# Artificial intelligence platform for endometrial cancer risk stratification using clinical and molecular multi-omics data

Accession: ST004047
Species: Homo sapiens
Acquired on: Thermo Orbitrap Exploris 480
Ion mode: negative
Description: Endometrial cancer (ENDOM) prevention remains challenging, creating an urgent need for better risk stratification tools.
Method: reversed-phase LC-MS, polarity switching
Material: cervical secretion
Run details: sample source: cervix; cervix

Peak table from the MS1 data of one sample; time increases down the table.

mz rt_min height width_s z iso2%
115.921 3.49 8.0e5 14 - -
200.093 3.49 7.2e5 5 1 -
571.131 3.49 3.4e5 3 - -
328.045 3.50 6.9e5 4 - -
588.110 3.50 3.1e5 3 - -
649.428 3.50 3.0e5 3 - -
390.134 3.50 2.7e5 4 - -
326.111 3.51 9.1e5 6 1 -
190.054 3.51 7.2e5 5 - -
208.061 3.51 6.7e5 5 1 -
96.970 3.52 1.6e6 4 - -
413.134 3.52 3.8e5 3 2 -
101.061 3.53 6.8e5 84 - -
180.034 3.55 1.1e6 5 - -
382.100 3.55 4.4e5 5 - -
443.124 3.56 4.0e5 5 - -
317.091 3.58 1.6e6 4 1 -
181.051 3.59 3.0e6 5 1 -
96.970 3.59 1.5e6 17 - -
115.921 3.59 1.1e6 7 - -
199.007 3.59 3.5e5 5 - -
132.049 3.59 2.9e5 5 - -
145.051 3.60 7.3e5 4 - -
361.117 3.60 3.6e5 5 1 -
572.115 3.60 3.1e5 3 - -
195.114 3.60 2.8e5 5 - -
167.032 3.60 2.6e5 4 - -
118.041 3.60 2.6e5 4 - -
225.161 3.61 2.4e6 5 1 -
285.182 3.61 2.4e6 5 1 -
73.029 3.61 1.4e6 43 - -
691.961 3.61 8.6e5 6 1 -
745.948 3.61 6.0e5 7 1 33
709.971 3.61 5.5e5 6 1 -
203.033 3.61 4.5e5 8 - -
291.099 3.61 2.7e5 3 - -
261.137 3.62 7.6e5 6 - -
319.066 3.62 3.4e5 33 - -
160.026 3.63 3.5e5 12 - -
603.313 3.66 1.4e6 4 2 -
